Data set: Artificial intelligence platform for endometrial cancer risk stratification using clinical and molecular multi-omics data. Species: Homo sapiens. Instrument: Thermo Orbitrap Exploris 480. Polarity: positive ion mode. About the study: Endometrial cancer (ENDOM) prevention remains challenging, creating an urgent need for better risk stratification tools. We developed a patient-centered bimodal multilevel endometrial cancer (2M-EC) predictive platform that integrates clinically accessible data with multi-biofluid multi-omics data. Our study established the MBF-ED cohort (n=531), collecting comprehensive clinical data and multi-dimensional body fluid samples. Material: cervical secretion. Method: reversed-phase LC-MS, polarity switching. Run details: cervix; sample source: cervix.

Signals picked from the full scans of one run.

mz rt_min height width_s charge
89.619 10.24 6.0e5 5 -
445.368 10.25 2.7e6 5 -
583.425 10.25 9.1e5 11 1
655.545 10.25 5.4e5 9 -
562.519 10.27 2.1e6 3 1
638.583 10.27 1.0e6 3 -
669.560 10.28 1.2e6 9 1
383.331 10.28 6.2e5 3 -
699.570 10.28 5.6e5 10 -
385.274 10.29 8.1e5 7 -
685.555 10.29 6.1e5 9 -
116.112 10.29 5.5e5 22 -
89.116 10.30 3.9e6 6 -
708.513 10.30 8.1e5 3 -
774.564 10.30 7.9e5 5 1
626.492 10.30 6.2e5 7 1
103.135 10.30 5.1e5 6 -
607.391 10.31 9.9e5 4 1
337.274 10.31 9.7e5 4 -
506.456 10.31 8.9e5 5 -
478.462 10.31 7.8e5 3 -
702.540 10.31 5.5e5 9 -
838.633 10.32 2.0e6 7 1
102.122 10.32 1.2e6 5 -
603.535 10.32 9.5e5 11 -
809.653 10.32 7.0e5 12 1
714.507 10.32 5.3e5 3 -
116.143 10.33 2.8e6 83 -
740.523 10.33 2.5e6 4 1
599.504 10.33 1.3e6 3 -
408.370 10.33 9.8e5 3 -
132.135 10.34 4.1e6 3 -
822.637 10.34 1.6e6 9 1
368.389 10.34 7.6e5 3 -
394.405 10.34 6.2e5 3 -
704.522 10.34 5.5e5 8 -
790.538 10.35 3.8e6 3 1
649.519 10.35 1.2e6 3 1
623.503 10.37 2.5e6 3 1
592.470 10.37 9.4e5 7 -
730.538 10.38 3.7e6 9 1
103.125 10.38 1.8e6 46 -
848.653 10.38 7.0e5 7 -
537.535 10.39 3.0e6 6 1
102.122 10.39 9.8e5 8 -
858.601 10.39 7.2e5 7 -
477.427 10.39 7.0e5 3 -
84.062 10.39 5.1e5 12 -
832.585 10.40 5.2e6 9 1
86.953 10.40 1.8e6 8 -
87.064 10.40 9.1e5 8 -
748.527 10.41 1.6e6 5 1
478.462 10.41 8.9e5 5 -
595.588 10.41 7.9e5 5 -
385.347 10.41 7.8e5 3 -
102.123 10.42 2.4e6 8 -
687.558 10.42 1.1e6 3 -
586.437 10.42 1.0e6 3 1
844.526 10.42 6.9e5 5 -
644.493 10.42 6.7e5 5 -
820.525 10.42 5.6e5 7 -
89.619 10.43 2.0e6 7 -
491.443 10.43 1.9e6 3 1
536.166 10.43 1.3e6 3 -
864.623 10.43 1.0e6 9 1
89.731 10.43 9.3e5 7 -
768.550 10.43 8.7e5 13 1
537.166 10.43 8.6e5 3 -
676.634 10.43 6.1e5 9 -
848.614 10.44 7.7e5 7 1
722.512 10.45 2.5e6 4 1
745.593 10.45 1.1e6 11 -
828.551 10.45 8.8e5 7 -
614.484 10.45 7.4e5 52 -
823.510 10.45 6.3e5 3 -
435.417 10.45 6.1e5 3 -
102.135 10.47 8.5e5 13 -
774.599 10.47 8.4e5 11 -
796.621 10.49 4.7e6 9 1
422.378 10.49 1.5e6 9 1
130.123 10.49 1.4e6 29 -
731.606 10.49 7.6e5 7 -
757.621 10.49 7.0e5 11 -
793.556 10.49 4.9e5 3 -
651.535 10.49 4.9e5 7 -
744.590 10.50 1.6e6 12 -
435.380 10.50 7.9e5 3 -
792.552 10.50 5.0e5 5 -
445.368 10.51 3.3e6 13 1
822.597 10.51 7.0e5 7 -
520.509 10.52 3.1e6 3 1
862.625 10.52 2.3e6 4 1
844.613 10.52 2.1e6 4 1
479.443 10.52 1.6e6 3 -
920.678 10.52 8.0e5 4 -
775.603 10.52 4.9e5 13 -
766.537 10.53 3.9e6 5 1
675.543 10.53 2.2e6 8 1
337.274 10.53 1.6e6 7 -
764.559 10.53 9.0e5 6 1
75.055 10.54 4.8e6 16 -
132.135 10.54 4.6e6 7 -
740.522 10.54 3.9e6 4 1
599.503 10.54 2.3e6 5 1
76.039 10.54 2.1e6 12 -
625.519 10.54 1.8e6 5 1
215.176 10.54 8.9e5 54 -
800.616 10.54 6.3e5 7 -
774.543 10.55 3.2e6 5 1
117.110 10.56 4.4e6 10 -
102.120 10.56 1.1e6 7 -
724.528 10.56 9.9e5 5 -
364.261 10.56 8.5e5 3 -
770.510 10.56 6.8e5 3 -
102.123 10.57 3.4e6 9 -
834.600 10.57 3.3e6 11 1
101.120 10.57 2.5e6 19 -
385.274 10.57 1.7e6 4 -
607.508 10.57 1.7e6 4 1
83.170 10.57 6.5e5 3 -
770.568 10.59 3.0e6 6 1
792.589 10.59 2.2e6 11 1
102.133 10.60 3.0e6 5 -
89.843 10.60 1.1e6 7 -
816.590 10.60 7.6e5 6 -
718.537 10.60 5.4e5 7 -
103.125 10.61 2.5e6 11 -
102.135 10.61 1.2e6 9 -
745.556 10.61 1.0e6 7 1
866.638 10.61 1.0e6 10 1
89.955 10.61 5.6e5 6 -
102.123 10.62 3.3e6 4 -
836.608 10.62 6.8e5 11 -
133.135 10.63 1.7e6 16 -
130.159 10.63 1.7e6 21 -
126.128 10.63 9.7e5 14 -
820.524 10.63 6.8e5 7 -
266.244 10.63 5.8e5 14 -
102.114 10.63 5.0e5 11 -
86.953 10.64 4.0e6 7 -
102.132 10.64 3.1e6 17 -
744.553 10.64 2.5e6 7 -
157.170 10.64 2.4e6 29 -
132.145 10.64 1.7e6 30 -
899.685 10.64 1.1e6 5 1
160.170 10.64 9.2e5 10 -
128.144 10.64 5.0e5 12 -
115.131 10.64 4.9e5 13 -
102.142 10.64 4.9e5 9 -
790.574 10.65 2.8e6 8 1
87.064 10.65 2.0e6 7 -
144.175 10.65 1.6e6 47 -
623.503 10.65 9.8e5 6 -
118.130 10.65 7.3e5 27 -
818.603 10.65 6.5e5 3 1
840.622 10.66 3.4e6 9 1
132.131 10.66 2.0e6 7 -
77.079 10.66 8.6e5 10 -
134.100 10.66 6.0e5 11 -
116.143 10.67 4.2e6 16 -
132.132 10.67 2.4e6 16 -
103.125 10.68 2.6e6 6 -
101.108 10.68 2.2e6 35 -
766.575 10.68 1.2e6 6 -
89.109 10.68 8.0e5 10 -
264.273 10.70 2.2e6 14 -
288.290 10.70 5.5e5 5 -
119.120 10.71 1.4e6 18 -
105.110 10.71 9.2e5 26 -
117.147 10.71 5.2e5 11 -
102.123 10.72 4.9e6 5 -
74.097 10.72 4.3e6 11 -
804.551 10.72 3.7e6 9 1
144.138 10.72 2.9e6 72 -
117.102 10.72 2.1e6 23 -
143.162 10.72 1.6e6 19 -
115.136 10.72 1.5e6 23 -
601.519 10.72 1.3e6 5 -
87.092 10.72 1.2e6 17 -
131.154 10.72 7.6e5 19 -
172.170 10.72 7.0e5 11 -
767.578 10.72 6.3e5 6 -
117.139 10.73 3.7e6 12 -
277.285 10.73 2.3e6 9 -
98.097 10.73 1.9e6 19 -
830.567 10.73 9.2e5 6 -
114.128 10.74 3.9e6 33 -
462.116 10.74 1.4e6 4 -
742.538 10.74 1.3e6 6 1
275.270 10.74 1.1e6 11 -
101.120 10.75 3.7e6 13 -
115.123 10.75 8.7e5 13 -
88.076 10.76 1.6e6 11 -
350.016 10.77 2.1e6 5 -
346.009 10.77 2.0e6 4 -
118.128 10.77 1.8e6 9 -
349.018 10.77 1.2e6 3 -
119.129 10.77 1.1e6 14 -
623.191 10.77 1.0e6 3 -
81.070 10.77 7.7e5 29 -
